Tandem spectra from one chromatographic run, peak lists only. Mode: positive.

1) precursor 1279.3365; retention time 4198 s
Vs (70-100%): m/z 1261.253	1262.185
S (30-70%): m/z 356.083	429.095	430.252	431.159	505.431	1023.518	1027.122	1146.720	1217.291	1245.597
M (10-30%): m/z 281.102	341.043	343.052	354.995	357.101	503.083	515.337	1073.745	1223.570	1234.351

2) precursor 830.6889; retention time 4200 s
Vs (70-100%): m/z 573.659	574.602	812.727
S (30-70%): m/z 184.110
M (10-30%): m/z 261.277	286.354	314.335	476.016	500.530	523.667	545.535	546.611	552.585	562.232	578.767	579.393	602.639	712.595	812.041
W (0-10%): m/z 313.296	499.430	577.569

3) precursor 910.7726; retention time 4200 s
Vs (70-100%): m/z 184.071	589.510
S (30-70%): m/z 95.084	109.100	119.084	121.100	131.084	133.099	135.115	203.176	325.269	339.284	563.495	611.494	625.510
M (10-30%): m/z 91.053	93.069	97.100	105.069	107.084	577.510	637.509

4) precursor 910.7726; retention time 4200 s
Vs (70-100%): m/z 892.953
S (30-70%): m/z 563.940	589.605	628.373	629.758	852.715	868.094	892.012	893.884
M (10-30%): m/z 281.197	529.517	571.762	577.727	595.397	611.430	612.469	625.550	640.531	724.822	867.246	882.168	895.821

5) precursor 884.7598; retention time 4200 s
Vs (70-100%): m/z 184.071
M (10-30%): m/z 95.084	563.495
W (0-10%): m/z 91.053	105.068	109.100	119.084	121.100	123.115	131.084	133.099	135.115	185.074	203.176	269.222	287.232	313.269	325.270	551.495	599.495	611.494	884.764

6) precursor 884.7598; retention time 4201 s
Vs (70-100%): m/z 601.598	866.726
S (30-70%): m/z 577.492	600.703	602.591	858.612
M (10-30%): m/z 342.344	527.890	549.677	573.513	576.743	599.553	603.819	619.575	630.668	689.712	757.690	767.721	800.813	850.148	855.805	877.348

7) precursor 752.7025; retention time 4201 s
Vs (70-100%): m/z 400.991
S (30-70%): m/z 361.268	389.299	398.989	399.992	734.755
M (10-30%): m/z 95.084	109.100	119.084	121.100	129.053	133.100	135.115	184.070	203.177	294.311	316.900	364.255	392.287
W (0-10%): m/z 91.053	133.084	733.742

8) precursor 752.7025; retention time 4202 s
Vs (70-100%): m/z 479.472	735.733
S (30-70%): m/z 392.278	453.508	507.533	563.569	733.878	734.915
M (10-30%): m/z 364.264	467.455	481.482	535.606	694.972
W (0-10%): m/z 361.337	389.369	493.435	577.711	611.643	692.066	693.975	709.625	736.435

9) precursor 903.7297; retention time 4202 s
Vs (70-100%): m/z 903.727
S (30-70%): m/z 95.084	109.100	121.100	135.115	184.070	599.494	601.511
M (10-30%): m/z 91.053	93.069	97.100	107.084	119.084	123.115	133.100	137.130	149.130	265.248	603.526	621.478	623.492
W (0-10%): m/z 625.507

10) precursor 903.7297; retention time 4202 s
Vs (70-100%): m/z 621.551	623.583
M (10-30%): m/z 597.576	622.585	624.634	625.611	646.592	647.579	649.640
W (0-10%): m/z 571.587	573.515	574.524	575.688	599.616	601.675	603.601	626.698	645.661	648.951	844.714	885.968	886.946

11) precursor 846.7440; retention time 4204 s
Vs (70-100%): m/z 573.480
S (30-70%): m/z 95.084	109.100	547.464	549.481	551.495	575.495	577.510
M (10-30%): m/z 97.100	121.100	123.115	135.115	149.131	184.071	239.234	261.217	265.249	313.269	339.285	523.464	601.510
W (0-10%): m/z 93.069

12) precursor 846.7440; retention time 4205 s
Vs (70-100%): m/z 573.511	577.556	829.743
S (30-70%): m/z 547.476	549.476	551.509	575.528	811.862
M (10-30%): m/z 523.505	601.511	603.577
W (0-10%): m/z 261.215	313.285	521.436	545.464	579.483	605.557	629.708	828.859	830.343	831.166	846.744

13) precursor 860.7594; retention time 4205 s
Vs (70-100%): m/z 561.479	575.495
S (30-70%): m/z 95.084	563.494	589.510
M (10-30%): m/z 97.100	109.100	121.099	123.115	135.115	149.130	184.070	251.233	265.249	587.495	601.511	603.524
W (0-10%): m/z 111.115	137.131	237.218	263.233	547.465

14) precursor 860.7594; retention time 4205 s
Vs (70-100%): m/z 561.511	589.582	843.799
S (30-70%): m/z 563.528	575.533
M (10-30%): m/z 547.487	587.657	601.521	603.571	615.695
W (0-10%): m/z 183.971	535.490	537.600	549.595	562.190	573.619	576.671	577.562	591.706	616.752	825.891	842.653

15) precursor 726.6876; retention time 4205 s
Vs (70-100%): m/z 709.572
S (30-70%): m/z 453.470	708.730	710.655
M (10-30%): m/z 364.221	366.350	481.486	537.651	585.610	609.718	667.721	668.595	683.476
W (0-10%): m/z 363.403	365.365	388.408	397.348	582.194	659.688	665.780	684.694	692.993

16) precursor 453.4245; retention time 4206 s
Vs (70-100%): m/z 95.084
S (30-70%): m/z 155.141
M (10-30%): m/z 97.100	109.099	111.115	123.116	137.130	173.151	213.182	327.073	368.877	453.419
W (0-10%): m/z 95.976	127.110	162.827	182.123	207.953	350.864	369.120	370.082	426.831

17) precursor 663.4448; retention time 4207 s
Vs (70-100%): m/z 495.259
S (30-70%): m/z 551.320
M (10-30%): m/z 439.197	607.382
W (0-10%): m/z 663.449

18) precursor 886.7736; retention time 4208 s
Vs (70-100%): m/z 587.494	589.510	601.510
S (30-70%): m/z 95.084	184.070
M (10-30%): m/z 97.100	109.100	121.100	123.115	135.115	149.130	251.233	263.233	265.249	615.526
W (0-10%): m/z 93.069	107.084	111.115	137.131	163.146	339.284	573.480

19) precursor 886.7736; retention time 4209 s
Vs (70-100%): m/z 603.464	868.605	869.888
S (30-70%): m/z 442.366	447.279	532.725	574.737	587.606	589.498	599.604	604.768	618.559	716.336	732.886	803.901	828.658
M (10-30%): m/z 301.276	569.953	588.223	629.591	650.641	854.991

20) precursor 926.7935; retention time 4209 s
Vs (70-100%): m/z 95.084	627.519
S (30-70%): m/z 97.100	107.084	109.100	121.100	123.115	135.115	184.071	601.507	602.513	603.518	626.513	628.529	629.532
M (10-30%): m/z 93.069	96.088	149.130	266.253	339.284	576.497	577.509

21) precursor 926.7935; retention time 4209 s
Vs (70-100%): m/z 909.844
M (10-30%): m/z 599.527	603.571	626.587	627.582	908.978
W (0-10%): m/z 576.566	577.677	579.539	580.541	601.682	602.556	604.607	605.653	625.474	628.535	629.595	645.556	654.839	655.660	671.592	891.745

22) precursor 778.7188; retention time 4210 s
Vs (70-100%): m/z 650.462	654.755	762.879
S (30-70%): m/z 620.952	632.865	662.713	719.294	735.570	750.630	753.311	760.805
M (10-30%): m/z 161.014	439.442	718.421	747.426	755.862

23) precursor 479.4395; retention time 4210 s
Vs (70-100%): m/z 97.100
S (30-70%): m/z 95.084	111.116
M (10-30%): m/z 109.100	123.115
W (0-10%): m/z 93.069	107.084	107.122	121.100	135.115	137.130	142.841	144.839	149.131	150.194	155.141	213.182	479.435

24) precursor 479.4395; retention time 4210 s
Vs (70-100%): m/z 307.306
M (10-30%): m/z 109.094	123.149	135.068	219.250	461.443
W (0-10%): m/z 111.134	125.055	137.136	149.061	151.118	177.190	179.223	197.244	207.237	209.250	213.169	225.253	335.414	419.426	462.486	469.824

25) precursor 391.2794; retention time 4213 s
Vs (70-100%): m/z 373.069
S (30-70%): m/z 149.028	279.203
M (10-30%): m/z 261.215	265.060	279.935	330.295	330.993	349.046
W (0-10%): m/z 92.987	138.070	155.007	189.141	198.162	226.897	232.992	237.152	305.336	333.131	345.256	348.401	363.175

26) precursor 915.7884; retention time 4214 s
Vs (70-100%): m/z 915.785
M (10-30%): m/z 633.533	659.549
W (0-10%): m/z 95.084	97.100	109.100	121.100	123.115	131.068	135.114	184.071	185.075	239.233	265.250	379.313	634.539	660.552	661.563	687.578

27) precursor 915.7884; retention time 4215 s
Vs (70-100%): m/z 633.634
S (30-70%): m/z 659.699
W (0-10%): m/z 634.776	660.731	897.997

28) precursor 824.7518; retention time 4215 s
Vs (70-100%): m/z 184.071	524.468	525.471	550.483	551.487	578.515	579.517
S (30-70%): m/z 95.084
M (10-30%): m/z 97.100	109.100	111.116	123.115	146.980	211.202	239.234	265.249	266.252	523.465	549.480	577.509	619.594	765.566

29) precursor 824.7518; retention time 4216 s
Vs (70-100%): m/z 524.606	525.580	550.599	551.574	578.622	579.574
S (30-70%): m/z 523.617	807.786
M (10-30%): m/z 549.612	552.583	553.578	577.637
W (0-10%): m/z 522.675	580.578	606.613	607.666	765.674	807.082

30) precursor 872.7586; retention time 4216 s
Vs (70-100%): m/z 551.495
S (30-70%): m/z 95.084	184.071	313.269	599.495
M (10-30%): m/z 91.053	97.100	105.069	109.100	119.084	121.100	123.115	133.099	135.115	203.176	239.233	269.223	287.233	573.480	575.496	577.510	603.526

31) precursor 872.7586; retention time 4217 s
Vs (70-100%): m/z 551.554
S (30-70%): m/z 855.787
M (10-30%): m/z 577.550	599.537	603.578
W (0-10%): m/z 184.066	269.271	287.212	313.256	523.555	549.512	552.371	571.521	573.523	575.540	601.604	605.630	627.632	837.837	872.750

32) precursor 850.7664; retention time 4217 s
Vs (70-100%): m/z 550.483	551.487
S (30-70%): m/z 577.505	579.518	605.532
M (10-30%): m/z 95.084	97.100	109.100	121.100	123.115	135.115	265.249	266.252	549.480	576.498	578.513	604.529
W (0-10%): m/z 96.088	111.115	137.130	184.071	211.202

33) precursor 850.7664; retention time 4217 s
Vs (70-100%): m/z 550.544	551.515
S (30-70%): m/z 579.549	605.556	833.797
M (10-30%): m/z 549.580	576.581	577.582	578.572	604.564
W (0-10%): m/z 523.497	538.616	552.521	575.562	603.630	791.558	815.858	832.793

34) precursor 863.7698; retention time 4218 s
Vs (70-100%): m/z 313.269	535.764	553.790	570.691	571.659	606.690	608.765	763.330
S (30-70%): m/z 257.240	392.185	507.678	550.589	551.454	576.758	598.623	607.777	649.687	653.666	663.258	782.694	805.630	828.544

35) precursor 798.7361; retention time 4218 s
Vs (70-100%): m/z 184.071	525.471
S (30-70%): m/z 524.467	552.499	553.502
M (10-30%): m/z 95.084	109.100	239.234	523.465
W (0-10%): m/z 96.088	97.100	110.103	123.115	124.118	124.998	137.131	211.202	212.204	240.237	405.806	496.431	551.495

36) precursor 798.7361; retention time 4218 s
Vs (70-100%): m/z 524.497	525.504	553.561
S (30-70%): m/z 552.535
M (10-30%): m/z 523.501	551.560
W (0-10%): m/z 184.063	495.461	496.520	497.552	510.465	514.477	526.450	538.603	539.605	580.625	581.614	739.713	780.722

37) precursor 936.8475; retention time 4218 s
Vs (70-100%): m/z 311.290
S (30-70%): m/z 283.259
M (10-30%): m/z 95.084	109.100	121.100
W (0-10%): m/z 91.053	93.069	97.100	105.069	107.084	117.069	119.084	123.115	131.084	133.100	135.115	145.099	149.131	159.115	184.070	185.130	203.176

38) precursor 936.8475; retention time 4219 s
Vs (70-100%): m/z 311.376
S (30-70%): m/z 589.666	591.653	654.633	684.628	753.561	858.955	876.804	917.999	919.019	919.796
M (10-30%): m/z 431.093	545.516	579.605	680.778	695.525	709.545	833.694	838.027	846.625	897.823	920.712

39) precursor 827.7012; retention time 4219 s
Vs (70-100%): m/z 545.492	571.502	599.566
M (10-30%): m/z 549.585	573.570	577.578
W (0-10%): m/z 523.542	543.519	546.463	551.627	572.122	627.608

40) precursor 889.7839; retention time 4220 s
Vs (70-100%): m/z 184.070
S (30-70%): m/z 101.110	156.106	393.688	446.834	504.337	536.214	551.299	587.975	609.555	644.262	694.461	749.106

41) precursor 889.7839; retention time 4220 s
Vs (70-100%): m/z 633.674
S (30-70%): m/z 605.581	606.851	609.453	634.627	873.416
M (10-30%): m/z 342.410	563.793	583.636	607.646	611.521	623.709	635.629	758.323	833.735	850.322	854.956
W (0-10%): m/z 318.364	551.582	661.951

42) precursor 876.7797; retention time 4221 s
Vs (70-100%): m/z 576.498	577.500
S (30-70%): m/z 184.070	604.529	605.531
M (10-30%): m/z 95.084	109.100	121.099	135.115	265.249	266.253	575.494
W (0-10%): m/z 96.088	97.100	110.102	123.115	136.119	137.131	146.981	149.131	219.209	603.541

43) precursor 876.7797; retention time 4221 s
Vs (70-100%): m/z 576.599	577.558
S (30-70%): m/z 604.600	605.604	859.786
M (10-30%): m/z 575.625	603.606
W (0-10%): m/z 537.576	538.573	554.627	563.594	564.629	574.724	578.609	579.669	602.541	606.634	621.510	817.663	841.770	860.596

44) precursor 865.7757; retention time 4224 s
Vs (70-100%): m/z 847.813
S (30-70%): m/z 289.296	509.517	527.703	553.469	583.559	585.645	588.391	805.985	806.740
M (10-30%): m/z 314.385	523.382	525.728	526.667	552.657	591.643	608.540	609.489	611.625	651.697	784.560	822.629

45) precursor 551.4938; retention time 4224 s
Vs (70-100%): m/z 95.084	551.493
S (30-70%): m/z 97.100	109.100	123.115
M (10-30%): m/z 96.088	111.115	121.100	135.115	137.131	239.234
W (0-10%): m/z 98.103	107.084	110.103	122.103	124.119	125.131	136.118	149.130	151.146	211.203	221.223

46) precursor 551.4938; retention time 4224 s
Vs (70-100%): m/z 239.197
M (10-30%): m/z 123.111	137.098	211.199	238.283	265.226	266.263	267.191	495.384
W (0-10%): m/z 135.104	151.158	165.190	212.240	220.270	221.235	237.215	240.157	247.273	297.362	313.366	314.369	322.400

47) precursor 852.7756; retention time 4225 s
Vs (70-100%): m/z 95.084	549.479
S (30-70%): m/z 109.100	121.100	135.115	571.460	575.495	577.509
M (10-30%): m/z 97.100	107.084	111.115	123.115	137.130	149.130	184.070	237.218	239.233	247.238	265.249	597.476	599.493	603.525

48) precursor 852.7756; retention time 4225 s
Vs (70-100%): m/z 571.545
S (30-70%): m/z 597.578	599.568	625.570
M (10-30%): m/z 549.531
W (0-10%): m/z 543.654	572.527	573.606	575.521	577.603	598.700	600.717	603.703	626.567

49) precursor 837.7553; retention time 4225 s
Vs (70-100%): m/z 525.317	543.700	819.897
S (30-70%): m/z 313.383	507.560	609.831
M (10-30%): m/z 269.277	339.399	481.665	499.522	517.573	527.568	537.611	554.320	555.481	563.634	571.675	583.604	597.354	778.623	801.365	809.930

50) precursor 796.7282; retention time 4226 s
Vs (70-100%): m/z 523.464
S (30-70%): m/z 551.495
M (10-30%): m/z 95.084	109.100	239.233	495.433
W (0-10%): m/z 97.100	123.116	137.131	175.905	184.071	211.203	214.815	225.983	297.171	317.079	340.932	378.722	395.488	428.395	479.545	579.523

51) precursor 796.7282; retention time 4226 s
Vs (70-100%): m/z 523.470
S (30-70%): m/z 551.595
W (0-10%): m/z 184.087	522.361	524.957	552.607	579.550	737.692	778.559

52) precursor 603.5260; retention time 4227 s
Vs (70-100%): m/z 95.084	603.526
S (30-70%): m/z 97.100	109.100	121.100	135.115	149.131	265.249
M (10-30%): m/z 93.069	107.084	111.116	123.115	137.131	151.146	163.146	165.162	247.239
W (0-10%): m/z 111.079	139.110	153.125	177.161	191.177

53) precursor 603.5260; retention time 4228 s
Vs (70-100%): m/z 265.250
M (10-30%): m/z 247.203	321.295	339.264	529.566
W (0-10%): m/z 135.132	149.111	151.159	165.153	177.195	191.142	237.226	263.165	264.237	266.328	303.363	319.292	320.382	323.364	347.305	546.720	547.609

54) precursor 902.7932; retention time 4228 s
Vs (70-100%): m/z 602.625	603.584	885.865
S (30-70%): m/z 601.633	604.624	605.629
M (10-30%): m/z 884.912
W (0-10%): m/z 575.647	576.641	577.597	578.602	579.620	599.613	619.654	621.544	629.622	630.651	631.725	647.643	866.881	867.867	886.710

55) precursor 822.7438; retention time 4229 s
Vs (70-100%): m/z 549.479
S (30-70%): m/z 523.464	577.510
M (10-30%): m/z 95.084	109.100	239.233	265.249	551.494
W (0-10%): m/z 97.100	111.115	121.100	123.116	135.115	137.130	151.146	193.190	211.202	237.218	313.268	477.198	521.447	605.550

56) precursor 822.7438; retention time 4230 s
Vs (70-100%): m/z 523.505	549.542	577.587
S (30-70%): m/z 551.564
M (10-30%): m/z 805.911
W (0-10%): m/z 495.553	521.497	524.451	578.507	605.558

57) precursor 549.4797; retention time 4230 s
Vs (70-100%): m/z 95.084	549.480
S (30-70%): m/z 97.100	109.100	121.100	135.115
M (10-30%): m/z 111.116	123.115	137.131	149.131	211.203	237.218	265.249
W (0-10%): m/z 93.069	107.084	111.079	139.110	151.146	163.146	219.208	239.234	247.239

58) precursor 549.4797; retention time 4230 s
Vs (70-100%): m/z 237.205	265.219	313.331
S (30-70%): m/z 135.109	211.233	219.158	239.193	475.530
M (10-30%): m/z 121.101	123.094	137.138	149.124	151.106	247.310	285.264	293.239	321.393
W (0-10%): m/z 139.137	163.164	221.254	303.353	493.583

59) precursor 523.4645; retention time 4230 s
Vs (70-100%): m/z 523.465
S (30-70%): m/z 95.084	109.100
M (10-30%): m/z 97.100	123.115	137.131	211.203	239.234
W (0-10%): m/z 93.069	99.079	99.115	111.116	125.131	139.146	151.146	165.162	179.177	183.172	193.192	221.224

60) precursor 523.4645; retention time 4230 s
Vs (70-100%): m/z 211.156	239.182
M (10-30%): m/z 109.122	123.143	137.054	193.213
W (0-10%): m/z 111.084	151.156	165.129	221.219	240.131	267.266	287.329	295.345

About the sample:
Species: Homo sapiens
MS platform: LTQ Orbitrap Velos
Run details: method: lipidomics LC-MS/MS, positive mode, C18 column, LTQ Orbitrap Velos; extract: MPLEx chloroform/methanol, organic phase (lipids); treatment: pandemic H1N1 influenza virus (Cal04); strain: Calu-3; time: 48 h; material: cultured lung cells, lipid extract
Study: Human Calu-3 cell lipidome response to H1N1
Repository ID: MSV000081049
